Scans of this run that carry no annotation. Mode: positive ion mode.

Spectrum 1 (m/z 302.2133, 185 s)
55.055 [6],
70.066 [5],
72.082 [74],
85.030 [8],
86.098 [100],
102.093 [21],
123.119 [5],
185.168 [47],
203.142 [7],
213.163 [30]

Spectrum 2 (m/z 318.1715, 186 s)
72.082 [30],
84.046 [42],
86.098 [100],
132.104 [48],
141.068 [27],
159.079 [25],
173.131 [46],
187.074 [39],
189.126 [31],
201.127 [32]

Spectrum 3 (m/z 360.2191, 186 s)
55.055 [5],
69.071 [6],
72.082 [47],
84.082 [6],
86.098 [100],
148.062 [8],
185.168 [27],
199.182 [8],
213.163 [26],
261.149 [6]

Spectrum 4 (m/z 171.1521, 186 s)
55.055 [28],
72.045 [74],
83.087 [27],
86.098 [10],
89.072 [79],
89.941 [8],
111.046 [7],
130.968 [7],
148.979 [19],
171.152 [100]

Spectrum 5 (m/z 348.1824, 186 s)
56.051 [23],
74.061 [83],
84.046 [39],
86.098 [100],
126.057 [26],
129.068 [29],
132.104 [51],
171.079 [45],
189.090 [57],
217.085 [91]

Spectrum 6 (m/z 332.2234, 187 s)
69.071 [5],
72.082 [39],
86.098 [100],
121.103 [5],
185.168 [25],
199.183 [10],
203.129 [5],
213.163 [17],
227.179 [7],
259.195 [7]

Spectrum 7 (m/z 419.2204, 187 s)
57.071 [43],
70.066 [42],
71.087 [100],
85.103 [50],
86.098 [55],
102.057 [56],
149.026 [85],
173.095 [36],
201.090 [31],
219.137 [73]

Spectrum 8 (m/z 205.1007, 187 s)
118.067 [37],
132.083 [10],
142.067 [4],
143.075 [5],
144.083 [20],
146.062 [87],
159.094 [9],
170.063 [7],
188.074 [100]

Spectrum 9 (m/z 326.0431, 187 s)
70.066 [100],
86.098 [23],
211.147 [24],
213.127 [49],
233.040 [34],
246.048 [28],
261.036 [22],
279.999 [17],
308.032 [34],
326.042 [70]

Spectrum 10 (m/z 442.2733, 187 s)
70.066 [100],
72.082 [8],
86.098 [29],
133.063 [6],
185.168 [5],
213.091 [7],
230.117 [76]

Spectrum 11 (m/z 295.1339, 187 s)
84.046 [54],
84.082 [5],
86.098 [52],
102.057 [11],
120.083 [100],
166.089 [45],
186.095 [6],
231.116 [29],
277.122 [39]

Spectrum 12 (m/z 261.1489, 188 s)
69.071 [7],
84.046 [62],
86.098 [100],
130.052 [12],
132.104 [52],
198.115 [10],
244.122 [9],
261.148 [20]

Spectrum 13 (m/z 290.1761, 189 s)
60.046 [15],
74.061 [54],
86.098 [100],
131.084 [24],
132.104 [26],
143.120 [26],
159.079 [39],
173.131 [52],
189.126 [22],
201.126 [19]

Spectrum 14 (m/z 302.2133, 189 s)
70.066 [6],
72.082 [65],
84.082 [5],
85.030 [4],
86.098 [100],
102.093 [19],
123.119 [6],
185.168 [40],
203.143 [6],
213.163 [28]

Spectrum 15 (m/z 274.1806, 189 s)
72.082 [100],
86.098 [32],
115.089 [19],
118.088 [11],
129.104 [72],
132.104 [13],
143.084 [21],
157.100 [29],
157.136 [7],
203.143 [4]

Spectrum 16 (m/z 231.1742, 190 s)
55.055 [7],
72.082 [78],
86.098 [100],
132.104 [4],
185.167 [4],
231.174 [11]

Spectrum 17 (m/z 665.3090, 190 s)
60.046 [43],
84.046 [53],
86.098 [96],
102.057 [56],
126.057 [56],
154.052 [43],
189.090 [100],
217.085 [68],
415.151 [34],
528.236 [38]

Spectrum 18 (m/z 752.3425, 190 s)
60.046 [39],
84.046 [65],
86.098 [51],
102.057 [100],
129.068 [16],
157.064 [23],
199.074 [22],
286.108 [15],
615.273 [27],
633.280 [15]

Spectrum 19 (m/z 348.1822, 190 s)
56.051 [21],
74.061 [100],
84.046 [29],
86.098 [68],
129.068 [38],
132.104 [42],
171.079 [45],
189.090 [44],
217.085 [95],
247.133 [27]

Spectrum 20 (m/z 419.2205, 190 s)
57.071 [41],
60.045 [41],
71.087 [72],
85.102 [44],
86.098 [81],
102.057 [89],
149.026 [70],
173.095 [46],
201.090 [44],
219.137 [100]

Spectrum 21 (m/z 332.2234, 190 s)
69.071 [6],
72.082 [50],
86.098 [100],
102.056 [8],
173.095 [7],
185.168 [34],
187.111 [9],
199.183 [8],
201.090 [7],
213.163 [27]

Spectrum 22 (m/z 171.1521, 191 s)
55.055 [31],
72.046 [88],
83.087 [31],
86.098 [17],
89.072 [80],
89.941 [9],
111.046 [9],
130.968 [7],
148.979 [19],
171.152 [100]

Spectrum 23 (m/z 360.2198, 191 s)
69.071 [7],
72.082 [16],
86.098 [100],
102.093 [8],
185.168 [10],
199.183 [24],
213.163 [10],
227.179 [10],
247.133 [4]

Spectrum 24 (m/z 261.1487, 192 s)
84.046 [67],
86.098 [100],
130.052 [12],
132.104 [55],
198.116 [11],
243.137 [5],
244.122 [11],
261.149 [23]

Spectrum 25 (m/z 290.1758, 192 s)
60.046 [15],
74.061 [62],
86.098 [100],
131.084 [16],
132.104 [28],
143.120 [13],
159.079 [36],
173.131 [72],
189.126 [19],
201.127 [20]

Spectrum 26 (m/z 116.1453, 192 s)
70.066 [10],
72.082 [2],
74.098 [43],
116.145 [100]

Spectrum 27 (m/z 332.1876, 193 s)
72.082 [45],
84.046 [10],
86.098 [100],
102.057 [12],
185.168 [19],
187.111 [21],
199.184 [10],
201.090 [11],
213.163 [16],
259.195 [8]

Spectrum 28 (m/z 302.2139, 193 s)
55.055 [5],
70.066 [6],
72.082 [53],
81.071 [6],
86.098 [100],
102.093 [22],
185.168 [41],
199.184 [6],
203.143 [5],
213.163 [24]

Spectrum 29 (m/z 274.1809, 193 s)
55.055 [9],
72.082 [100],
86.098 [42],
115.088 [29],
118.088 [10],
129.104 [31],
132.104 [21],
143.084 [30],
157.099 [18],
175.111 [10]

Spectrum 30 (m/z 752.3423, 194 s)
60.046 [38],
84.046 [66],
86.098 [47],
102.057 [100],
147.079 [14],
157.063 [24],
173.131 [16],
199.074 [18],
615.271 [28],
633.281 [15]

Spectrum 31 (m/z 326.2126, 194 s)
70.066 [100],
72.082 [5],
86.098 [22],
98.062 [6],
116.072 [15],
183.152 [15],
211.147 [28],
213.126 [53],
308.031 [6],
326.213 [10]

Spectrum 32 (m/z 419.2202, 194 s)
57.071 [44],
71.087 [100],
72.082 [37],
85.102 [51],
86.098 [66],
102.057 [67],
149.026 [92],
173.095 [41],
201.090 [36],
219.137 [76]

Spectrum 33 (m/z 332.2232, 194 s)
72.082 [36],
86.098 [100],
102.057 [11],
185.168 [14],
187.111 [11],
199.184 [16],
201.090 [10],
213.164 [9],
227.179 [12],
259.194 [9]

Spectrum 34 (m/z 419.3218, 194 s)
57.071 [55],
60.045 [37],
71.087 [100],
85.102 [56],
86.098 [68],
102.057 [67],
149.026 [90],
173.095 [43],
201.090 [38],
219.137 [76]

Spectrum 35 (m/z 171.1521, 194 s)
55.055 [33],
72.046 [93],
72.082 [8],
83.087 [33],
86.098 [7],
89.072 [87],
89.941 [7],
111.046 [6],
148.979 [18],
171.152 [100]

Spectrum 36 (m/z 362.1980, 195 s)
56.051 [21],
74.061 [76],
84.046 [44],
86.098 [59],
101.073 [17],
102.056 [28],
132.104 [16],
140.073 [53],
203.106 [76],
231.101 [100]

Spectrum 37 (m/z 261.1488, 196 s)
84.046 [63],
86.098 [100],
130.052 [11],
132.104 [53],
198.116 [12],
244.121 [10],
261.148 [21]

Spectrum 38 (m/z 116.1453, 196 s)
70.066 [10],
72.082 [2],
74.098 [45],
116.145 [100]

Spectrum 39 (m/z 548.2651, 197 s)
60.046 [21],
84.046 [69],
86.098 [71],
102.057 [100],
132.104 [25],
155.084 [44],
173.095 [34],
183.079 [27],
201.090 [21],
219.137 [23]

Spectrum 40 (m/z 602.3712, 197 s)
60.045 [5],
70.066 [23],
72.082 [23],
86.098 [94],
116.072 [7],
143.120 [10],
158.095 [4],
175.122 [11],
258.149 [14],
602.371 [100]

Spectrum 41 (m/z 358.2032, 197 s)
70.066 [100],
72.082 [6],
84.046 [25],
86.098 [55],
116.072 [17],
132.104 [35],
181.100 [27],
209.095 [23],
229.158 [7],
340.193 [6]

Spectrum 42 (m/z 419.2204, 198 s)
57.071 [49],
70.066 [26],
71.087 [100],
72.082 [27],
85.102 [51],
86.098 [49],
102.057 [39],
149.026 [90],
173.095 [23],
219.137 [40]

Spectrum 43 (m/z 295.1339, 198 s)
84.046 [36],
86.098 [11],
91.056 [6],
103.056 [7],
120.083 [100],
131.051 [5],
136.078 [28],
166.089 [47],
186.094 [6],
295.134 [10]

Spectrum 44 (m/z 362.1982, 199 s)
56.051 [20],
74.061 [75],
84.046 [46],
86.098 [72],
101.073 [20],
102.057 [26],
132.104 [21],
140.073 [52],
203.106 [83],
231.101 [100]

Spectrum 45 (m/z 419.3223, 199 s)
57.071 [50],
70.066 [25],
71.087 [100],
72.082 [17],
84.046 [20],
85.103 [55],
86.098 [48],
102.057 [24],
149.026 [100],
219.137 [29]

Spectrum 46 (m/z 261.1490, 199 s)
84.046 [65],
86.098 [100],
130.052 [11],
132.104 [58],
142.052 [4],
198.116 [11],
244.122 [11],
261.149 [22]

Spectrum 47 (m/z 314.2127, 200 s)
70.066 [100],
72.082 [28],
110.073 [4],
116.073 [4],
169.136 [19],
197.131 [17],
215.142 [34],
314.212 [17]

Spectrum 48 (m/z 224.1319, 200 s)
58.066 [12],
60.082 [8],
79.055 [21],
91.056 [18],
93.071 [65],
119.051 [7],
121.067 [23],
165.057 [39],
200.977 [5],
224.132 [100]

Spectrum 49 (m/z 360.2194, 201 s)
69.071 [4],
72.082 [6],
86.098 [100],
102.093 [5],
199.184 [26],
227.179 [16],
247.133 [6]

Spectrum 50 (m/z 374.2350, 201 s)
86.098 [100],
148.063 [7],
199.183 [26],
227.179 [18],
261.148 [9]

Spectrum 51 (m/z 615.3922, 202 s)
70.066 [28],
72.082 [68],
86.098 [55],
102.057 [14],
175.122 [21],
183.116 [14],
185.168 [11],
201.126 [42],
229.122 [18],
615.392 [100]

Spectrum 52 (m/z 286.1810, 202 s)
70.066 [100],
86.098 [11],
116.072 [13],
127.089 [25],
155.084 [21],
229.158 [6],
286.181 [15]

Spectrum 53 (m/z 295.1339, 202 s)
84.046 [34],
103.056 [6],
120.083 [100],
130.052 [6],
131.051 [4],
166.089 [45],
186.094 [7],
232.100 [5],
278.106 [5],
295.134 [10]

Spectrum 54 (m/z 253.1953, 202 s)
58.066 [4],
67.055 [3],
81.071 [17],
84.082 [4],
95.087 [3],
114.057 [4],
120.083 [7],
123.119 [60],
180.105 [46],
253.195 [100]

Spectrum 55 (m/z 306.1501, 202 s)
56.051 [13],
74.061 [57],
84.046 [9],
86.098 [12],
144.083 [16],
146.062 [52],
188.073 [100],
205.100 [42],
260.143 [9],
306.150 [40]

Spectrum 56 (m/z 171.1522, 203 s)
55.055 [28],
72.045 [92],
79.056 [6],
83.087 [28],
86.098 [5],
89.072 [92],
89.941 [9],
97.103 [5],
148.979 [20],
171.152 [100]

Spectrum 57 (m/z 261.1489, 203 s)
69.071 [4],
84.046 [65],
86.098 [100],
130.052 [9],
132.104 [57],
198.116 [12],
244.122 [12],
261.148 [29]

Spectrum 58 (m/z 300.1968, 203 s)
70.066 [100],
72.082 [4],
86.098 [17],
116.072 [12],
141.104 [15],
157.136 [6],
169.100 [19],
229.158 [8],
300.196 [14]

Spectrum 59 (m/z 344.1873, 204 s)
70.066 [100],
72.082 [8],
86.098 [19],
88.041 [4],
116.072 [12],
185.095 [11],
213.090 [10],
344.185 [10]

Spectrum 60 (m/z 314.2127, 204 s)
70.066 [100],
72.082 [16],
169.136 [26],
197.132 [21],
215.142 [8],
314.212 [15]

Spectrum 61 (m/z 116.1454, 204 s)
70.066 [12],
72.082 [2],
74.098 [45],
116.145 [100]

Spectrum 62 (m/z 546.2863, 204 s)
70.066 [15],
72.082 [38],
86.098 [100],
102.057 [12],
141.068 [9],
159.079 [12],
187.074 [15],
247.133 [16],
300.160 [28],
399.230 [10]

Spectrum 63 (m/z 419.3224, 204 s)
57.071 [47],
70.066 [18],
71.087 [100],
72.082 [35],
85.102 [50],
86.098 [31],
127.089 [17],
149.026 [80],
159.094 [23],
219.137 [12]

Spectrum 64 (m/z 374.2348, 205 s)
69.071 [6],
86.098 [100],
148.063 [7],
199.184 [28],
227.179 [20],
261.149 [8]

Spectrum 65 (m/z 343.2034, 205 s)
70.066 [100],
86.098 [60],
87.057 [7],
116.072 [20],
155.084 [9],
155.120 [13],
183.116 [11],
200.143 [44],
228.138 [16],
343.203 [22]

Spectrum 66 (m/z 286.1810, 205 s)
70.066 [100],
86.098 [20],
116.072 [49],
127.089 [24],
143.120 [15],
155.084 [20],
229.158 [6],
286.180 [11]

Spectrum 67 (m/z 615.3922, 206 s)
70.066 [42],
72.082 [54],
84.046 [12],
86.098 [58],
116.072 [16],
175.122 [16],
183.116 [13],
201.126 [41],
229.122 [18],
615.392 [100]

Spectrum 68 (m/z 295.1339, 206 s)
84.046 [36],
86.098 [8],
103.056 [7],
120.083 [100],
130.052 [6],
136.064 [6],
136.078 [19],
166.089 [44],
186.094 [7],
295.133 [10]

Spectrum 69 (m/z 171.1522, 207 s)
55.055 [30],
72.046 [90],
83.087 [26],
86.098 [12],
89.072 [93],
89.941 [8],
107.952 [5],
130.969 [8],
148.979 [20],
171.152 [100]

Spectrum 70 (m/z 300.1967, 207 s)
70.066 [100],
86.098 [11],
116.072 [12],
141.104 [17],
169.100 [22],
300.196 [15]

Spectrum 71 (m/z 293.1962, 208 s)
62.061 [12],
81.071 [31],
84.082 [19],
99.046 [13],
102.093 [100],
123.119 [39],
145.052 [31],
193.142 [42],
202.111 [41],
293.195 [60]

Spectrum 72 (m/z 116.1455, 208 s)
70.066 [14],
74.098 [47],
116.145 [100]

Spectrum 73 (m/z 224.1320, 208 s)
58.066 [16],
60.082 [10],
79.055 [24],
91.056 [19],
93.071 [74],
95.050 [6],
119.051 [11],
121.067 [23],
165.057 [40],
224.131 [100]

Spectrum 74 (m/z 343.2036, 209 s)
70.066 [100],
86.098 [51],
116.073 [23],
141.105 [9],
155.120 [9],
200.142 [39],
212.106 [7],
228.138 [16],
229.158 [15],
343.203 [10]

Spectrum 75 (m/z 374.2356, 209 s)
70.066 [4],
84.046 [6],
86.098 [100],
148.063 [7],
199.184 [26],
227.179 [22],
261.148 [8]

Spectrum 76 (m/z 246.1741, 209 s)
60.082 [5],
69.071 [9],
70.074 [6],
85.030 [66],
86.098 [100],
87.101 [63],
187.100 [7],
246.174 [24]

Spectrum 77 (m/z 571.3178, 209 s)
70.066 [100],
72.082 [29],
84.046 [8],
86.098 [24],
102.056 [9],
129.068 [6],
213.090 [11],
215.142 [26],
230.117 [74],
243.138 [8]

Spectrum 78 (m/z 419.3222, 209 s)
57.071 [55],
70.066 [15],
71.087 [100],
72.082 [26],
85.102 [56],
86.098 [29],
127.089 [13],
136.078 [22],
149.026 [95],
159.094 [15]

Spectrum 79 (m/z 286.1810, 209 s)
70.066 [70],
86.098 [59],
116.072 [100],
127.088 [9],
143.120 [31],
155.084 [7],
171.115 [7],
286.180 [5]

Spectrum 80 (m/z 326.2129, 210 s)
70.066 [100],
86.098 [12],
116.072 [15],
183.152 [36],
211.147 [29],
229.158 [4],
326.213 [8]

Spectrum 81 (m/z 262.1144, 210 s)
67.055 [27],
69.071 [10],
70.030 [7],
81.071 [12],
86.098 [11],
109.103 [100],
126.024 [16],
188.073 [6],
206.051 [18],
262.114 [20]

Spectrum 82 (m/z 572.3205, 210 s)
70.066 [100],
71.070 [9],
72.082 [30],
84.046 [9],
86.098 [25],
213.090 [8],
215.142 [20],
230.117 [63],
231.120 [18],
243.137 [9]

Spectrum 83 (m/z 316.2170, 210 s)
70.066 [15],
72.082 [50],
81.071 [16],
86.098 [68],
102.093 [100],
116.072 [17],
123.119 [18],
171.152 [16],
199.184 [15],
316.216 [53]

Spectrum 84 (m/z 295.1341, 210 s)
84.046 [30],
86.098 [10],
91.055 [7],
120.083 [100],
130.052 [5],
136.078 [34],
166.089 [38],
186.095 [9],
232.100 [5],
295.133 [8]

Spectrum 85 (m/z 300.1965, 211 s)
70.066 [100],
86.098 [22],
116.072 [29],
141.104 [16],
157.136 [9],
169.100 [19],
185.131 [4],
300.196 [16]

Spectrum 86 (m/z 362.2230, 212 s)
60.082 [14],
85.030 [64],
86.098 [13],
95.087 [46],
109.103 [12],
137.098 [18],
139.078 [9],
165.094 [21],
239.132 [11],
362.222 [100]

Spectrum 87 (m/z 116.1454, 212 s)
70.066 [26],
72.082 [2],
74.098 [45],
116.145 [100]

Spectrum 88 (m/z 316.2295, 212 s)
72.082 [94],
81.071 [15],
84.082 [11],
86.098 [41],
102.093 [100],
116.072 [11],
123.119 [21],
171.152 [32],
199.147 [25],
199.183 [11]

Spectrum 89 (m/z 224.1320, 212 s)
58.066 [14],
60.082 [9],
79.055 [20],
91.056 [17],
93.071 [59],
119.051 [10],
121.067 [22],
155.977 [6],
165.057 [38],
224.131 [100]

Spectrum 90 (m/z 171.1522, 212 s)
55.055 [23],
72.045 [100],
72.082 [10],
79.055 [8],
83.087 [33],
86.098 [31],
89.072 [89],
111.046 [9],
148.979 [15],
171.152 [96]

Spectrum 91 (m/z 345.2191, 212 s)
70.066 [24],
72.082 [99],
86.098 [100],
87.057 [20],
116.072 [26],
127.088 [24],
141.104 [35],
186.127 [82],
200.142 [42],
214.122 [45]

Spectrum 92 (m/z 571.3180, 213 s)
70.066 [100],
72.082 [21],
84.046 [6],
86.098 [21],
102.057 [7],
133.063 [6],
213.090 [8],
215.142 [24],
230.117 [95],
243.137 [9]

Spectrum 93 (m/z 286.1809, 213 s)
70.066 [46],
86.098 [49],
116.072 [100],
143.120 [32],
171.115 [6]

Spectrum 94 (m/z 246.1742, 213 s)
60.082 [7],
69.071 [8],
70.074 [4],
85.030 [100],
86.098 [76],
87.101 [43],
187.099 [10],
246.173 [38]

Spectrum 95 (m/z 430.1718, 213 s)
70.066 [63],
72.082 [27],
86.098 [100],
136.078 [42],
164.073 [62],
182.084 [36],
199.183 [13],
245.132 [20],
287.144 [29],
305.154 [52]

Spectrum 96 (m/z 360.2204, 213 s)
70.066 [14],
72.082 [30],
84.046 [16],
86.098 [100],
118.088 [19],
197.132 [9],
199.184 [15],
215.143 [14],
227.179 [9],
316.216 [11]

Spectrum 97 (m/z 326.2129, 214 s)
70.066 [100],
83.062 [12],
84.046 [18],
84.082 [30],
86.098 [26],
116.072 [15],
120.083 [23],
130.088 [12],
183.152 [30],
211.147 [28]

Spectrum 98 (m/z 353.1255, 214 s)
56.050 [20],
61.012 [22],
82.066 [23],
86.098 [20],
102.057 [64],
130.071 [18],
133.034 [36],
176.077 [100],
259.115 [41],
353.125 [31]

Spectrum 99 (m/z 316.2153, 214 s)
62.061 [6],
72.082 [15],
81.071 [14],
84.082 [9],
86.098 [11],
102.093 [100],
115.041 [6],
123.119 [18],
171.152 [5],
316.216 [49]

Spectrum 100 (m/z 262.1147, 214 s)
67.055 [32],
69.071 [11],
81.071 [9],
84.046 [12],
86.098 [19],
109.103 [100],
126.024 [21],
188.074 [7],
206.051 [18],
262.115 [27]

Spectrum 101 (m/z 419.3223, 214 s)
57.071 [53],
70.066 [19],
71.087 [100],
72.082 [16],
85.102 [59],
86.098 [34],
136.078 [10],
149.026 [93],
219.138 [10],
298.126 [11]

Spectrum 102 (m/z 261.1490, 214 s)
71.050 [12],
84.046 [47],
86.098 [100],
113.062 [11],
130.052 [11],
131.072 [8],
132.104 [53],
198.116 [9],
244.121 [12],
261.149 [22]

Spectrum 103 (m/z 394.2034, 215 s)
69.071 [9],
70.066 [14],
72.082 [11],
86.098 [100],
110.073 [4],
120.083 [94],
185.168 [4],
233.168 [35],
261.164 [18],
281.117 [15]

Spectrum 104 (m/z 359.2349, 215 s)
72.082 [40],
83.062 [24],
84.046 [31],
86.098 [100],
132.104 [23],
182.132 [20],
183.115 [21],
228.138 [15],
242.153 [25],
341.223 [14]

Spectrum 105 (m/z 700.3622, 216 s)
70.066 [100],
72.082 [15],
84.046 [25],
86.098 [53],
102.057 [27],
213.090 [17],
230.117 [84],
231.101 [21],
259.096 [20],
372.181 [16]

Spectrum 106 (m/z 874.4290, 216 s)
60.045 [27],
70.066 [100],
84.046 [47],
86.098 [40],
102.057 [85],
157.063 [26],
230.117 [46],
286.107 [24],
546.249 [32],
645.319 [48]

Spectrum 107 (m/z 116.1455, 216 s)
70.066 [16],
74.098 [47],
116.145 [100]

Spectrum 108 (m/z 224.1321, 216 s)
58.066 [13],
60.082 [9],
79.055 [20],
91.056 [17],
93.071 [62],
119.051 [8],
121.067 [24],
165.057 [32],
200.976 [6],
224.131 [100]

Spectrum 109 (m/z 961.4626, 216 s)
60.046 [68],
70.066 [100],
84.046 [37],
86.098 [33],
102.056 [53],
129.068 [26],
157.063 [29],
230.117 [43],
633.281 [31],
732.352 [51]

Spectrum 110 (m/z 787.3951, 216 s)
70.066 [100],
84.046 [24],
102.056 [33],
126.057 [24],
189.090 [52],
217.085 [60],
230.117 [77],
346.129 [24],
459.216 [35],
558.284 [36]

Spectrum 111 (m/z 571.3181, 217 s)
70.066 [100],
72.082 [21],
84.046 [7],
86.098 [23],
102.057 [6],
133.063 [7],
213.091 [8],
215.142 [22],
230.117 [85],
243.138 [9]

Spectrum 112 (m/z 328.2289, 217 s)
55.055 [5],
70.066 [35],
72.082 [65],
86.098 [65],
116.072 [100],
185.168 [33],
213.163 [26]

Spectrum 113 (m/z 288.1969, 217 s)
72.082 [54],
75.056 [7],
86.098 [100],
118.088 [7],
129.104 [37],
130.067 [8],
132.104 [10],
143.120 [68],
157.100 [12],
171.115 [31]

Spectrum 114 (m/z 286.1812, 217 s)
70.066 [45],
86.098 [45],
116.072 [100],
143.120 [27],
171.115 [6]

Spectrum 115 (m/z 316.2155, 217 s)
72.082 [19],
81.071 [16],
84.082 [11],
86.098 [41],
102.093 [100],
115.041 [7],
123.119 [19],
199.183 [10],
227.179 [7],
316.216 [56]

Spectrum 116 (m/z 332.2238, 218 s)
72.082 [49],
74.061 [32],
86.098 [25],
101.073 [28],
128.109 [18],
173.131 [100],
187.147 [18],
201.126 [44],
215.142 [9],
259.194 [11]

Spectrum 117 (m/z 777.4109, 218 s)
60.045 [27],
84.046 [27],
86.098 [100],
101.072 [12],
105.068 [18],
120.067 [9],
173.131 [50],
201.126 [21],
216.101 [13],
658.350 [9]

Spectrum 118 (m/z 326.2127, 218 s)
70.066 [100],
84.046 [5],
84.082 [8],
86.098 [17],
116.072 [19],
120.083 [10],
183.152 [30],
211.147 [22],
229.158 [5],
326.211 [7]

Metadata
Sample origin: Mus musculus
MS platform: Q Exactive
Dataset: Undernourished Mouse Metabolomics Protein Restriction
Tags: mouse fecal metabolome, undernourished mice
